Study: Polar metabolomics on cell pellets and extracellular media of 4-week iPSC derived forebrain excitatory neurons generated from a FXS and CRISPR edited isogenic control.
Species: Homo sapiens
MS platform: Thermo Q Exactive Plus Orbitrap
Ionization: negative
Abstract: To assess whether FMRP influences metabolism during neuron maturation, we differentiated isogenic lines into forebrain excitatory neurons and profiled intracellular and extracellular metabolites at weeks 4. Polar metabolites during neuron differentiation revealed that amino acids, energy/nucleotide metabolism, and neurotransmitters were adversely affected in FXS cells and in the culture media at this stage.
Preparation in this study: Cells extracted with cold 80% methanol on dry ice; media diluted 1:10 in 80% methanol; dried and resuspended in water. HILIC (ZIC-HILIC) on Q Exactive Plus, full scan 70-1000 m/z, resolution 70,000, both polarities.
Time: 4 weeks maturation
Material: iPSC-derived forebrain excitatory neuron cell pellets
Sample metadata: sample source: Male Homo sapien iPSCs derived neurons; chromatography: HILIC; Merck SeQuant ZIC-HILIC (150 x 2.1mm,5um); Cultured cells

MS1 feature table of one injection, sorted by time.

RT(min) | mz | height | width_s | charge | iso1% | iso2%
1.83 | 228.089 | 8.6e5 | 6 | 1 | 3 | -
1.83 | 100.039 | 8.6e5 | 9 | - | - | -
1.83 | 164.082 | 8.3e5 | 7 | - | - | -
1.83 | 139.050 | 8.3e5 | 7 | - | - | -
1.83 | 140.046 | 7.1e5 | 7 | - | - | -
1.83 | 115.014 | 6.9e5 | 7 | - | - | -
1.83 | 113.034 | 6.8e5 | 10 | - | - | -
1.83 | 127.050 | 6.6e5 | 10 | - | - | -
1.83 | 100.998 | 6.6e5 | 6 | - | - | -
1.83 | 98.035 | 6.6e5 | 7 | - | - | -
1.83 | 110.024 | 6.5e5 | 7 | - | - | -
1.83 | 151.050 | 6.5e5 | 9 | - | - | -
1.83 | 73.016 | 6.3e5 | 9 | - | - | -
1.83 | 142.040 | 6.2e5 | 7 | - | - | -
1.83 | 76.987 | 5.9e5 | 7 | - | - | -
1.83 | 151.062 | 5.7e5 | 7 | - | - | -
1.83 | 158.035 | 5.6e5 | 7 | - | - | -
1.83 | 176.082 | 5.5e5 | 9 | - | - | -
1.83 | 162.030 | 5.5e5 | 13 | - | - | -
1.83 | 115.050 | 5.5e5 | 7 | - | - | -
1.83 | 137.046 | 5.5e5 | 7 | - | - | -
1.83 | 243.100 | 5.4e5 | 7 | - | - | -
1.83 | 122.071 | 5.1e5 | 7 | - | - | -
1.83 | 177.041 | 5.0e5 | 7 | - | - | -
1.83 | 255.100 | 4.7e5 | 7 | - | - | -
1.83 | 95.060 | 4.6e5 | 12 | - | - | -
1.83 | 203.057 | 4.5e5 | 7 | - | - | -
1.83 | 229.084 | 4.4e5 | 6 | - | - | -
1.83 | 172.051 | 4.3e5 | 7 | - | - | -
1.83 | 224.094 | 4.3e5 | 6 | 1 | 3 | 33
1.83 | 201.089 | 4.2e5 | 7 | - | - | -
1.83 | 153.030 | 4.2e5 | 7 | - | - | -
1.83 | 97.003 | 4.2e5 | 7 | - | - | -
1.83 | 100.003 | 4.1e5 | 9 | - | - | -
1.83 | 218.068 | 4.1e5 | 7 | - | - | -
1.83 | 149.035 | 3.9e5 | 7 | - | - | -
1.83 | 180.077 | 3.8e5 | 7 | - | - | -
1.83 | 219.088 | 3.8e5 | 7 | - | - | -
1.83 | 230.068 | 3.8e5 | 4 | - | - | -
1.83 | 137.071 | 3.7e5 | 7 | - | - | -
1.83 | 116.034 | 3.7e5 | 9 | - | - | -
1.83 | 94.040 | 3.7e5 | 7 | - | - | -
1.83 | 93.045 | 3.6e5 | 7 | - | - | -
1.83 | 72.992 | 3.5e5 | 9 | - | - | -
1.83 | 223.074 | 3.5e5 | 7 | - | - | -
1.83 | 119.048 | 3.4e5 | 7 | - | - | -
1.83 | 269.116 | 3.3e5 | 6 | 1 | 5 | -
1.83 | 253.085 | 3.3e5 | 6 | 1 | 4 | -
1.83 | 85.039 | 3.2e5 | 6 | - | - | -
1.83 | 119.035 | 3.2e5 | 7 | - | - | -
1.83 | 125.071 | 3.2e5 | 9 | - | - | -
1.83 | 84.019 | 3.1e5 | 7 | - | - | -
1.83 | 244.084 | 3.1e5 | 6 | - | - | -
1.83 | 144.019 | 3.1e5 | 7 | - | - | -
1.83 | 164.057 | 3.0e5 | 7 | - | - | -
1.83 | 126.019 | 3.0e5 | 7 | - | - | -
1.83 | 252.100 | 3.0e5 | 6 | 1 | 5 | -
1.83 | 215.068 | 3.0e5 | 7 | - | - | -
1.83 | 85.003 | 2.9e5 | 4 | - | - | -
1.83 | 152.082 | 2.8e5 | 9 | - | - | -
1.83 | 96.044 | 2.7e5 | 7 | - | - | -
1.83 | 146.046 | 2.7e5 | 9 | - | - | -
1.83 | 139.014 | 2.7e5 | 9 | - | - | -
1.83 | 264.101 | 2.6e5 | 5 | - | - | -
1.83 | 271.095 | 2.6e5 | 6 | - | - | -
1.83 | 168.077 | 2.6e5 | 7 | - | - | -
1.83 | 84.044 | 2.3e5 | 9 | - | - | -
1.83 | 197.058 | 2.3e5 | 7 | - | - | -
1.83 | 231.089 | 2.3e5 | 5 | - | - | -
1.83 | 129.045 | 2.2e5 | 7 | - | - | -
1.83 | 234.100 | 2.2e5 | 6 | - | - | -
1.83 | 254.105 | 2.2e5 | 5 | - | - | -
1.83 | 167.057 | 2.2e5 | 7 | - | - | -
1.83 | 231.100 | 2.2e5 | 6 | - | - | -
1.83 | 253.121 | 2.1e5 | 4 | - | - | -
1.83 | 129.030 | 2.1e5 | 6 | - | - | -
1.83 | 126.066 | 2.1e5 | 6 | - | - | -
1.83 | 206.068 | 2.0e5 | 7 | - | - | -
1.83 | 294.111 | 2.0e5 | 5 | - | - | -
1.83 | 72.008 | 1.9e5 | 7 | - | - | -
1.83 | 273.111 | 1.8e5 | 4 | - | - | -
1.83 | 258.100 | 1.8e5 | 6 | - | - | -
1.83 | 259.095 | 1.8e5 | 6 | - | - | -
1.83 | 221.068 | 1.7e5 | 6 | - | - | -
1.83 | 205.109 | 1.7e5 | 6 | - | - | -
1.85 | 106.048 | 2.3e5 | 14 | - | - | -
1.87 | 747.520 | 2.4e5 | 10 | - | - | -
1.88 | 489.278 | 6.8e5 | 8 | 1 | 33 | -
1.88 | 421.227 | 5.4e5 | 9 | 1 | 27 | -
1.90 | 838.562 | 1.1e6 | 10 | 1 | 61 | 25
1.90 | 810.531 | 7.9e5 | 10 | 1 | 49 | -
1.90 | 836.546 | 7.6e5 | 9 | 1 | 51 | -
1.90 | 788.546 | 5.2e5 | 14 | 1 | 43 | -
1.90 | 812.546 | 4.7e5 | 11 | 1 | 40 | -
1.90 | 834.530 | 2.3e5 | 6 | - | - | -
1.90 | 317.140 | 7.0e5 | 10 | 1 | 25 | -
1.90 | 404.761 | 1.8e5 | 10 | 2 | 57 | -
1.92 | 748.530 | 7.8e5 | 17 | 1 | 59 | -
1.92 | 883.536 | 5.9e5 | 9 | 1 | 62 | -
1.92 | 786.531 | 4.4e5 | 10 | 1 | 47 | -
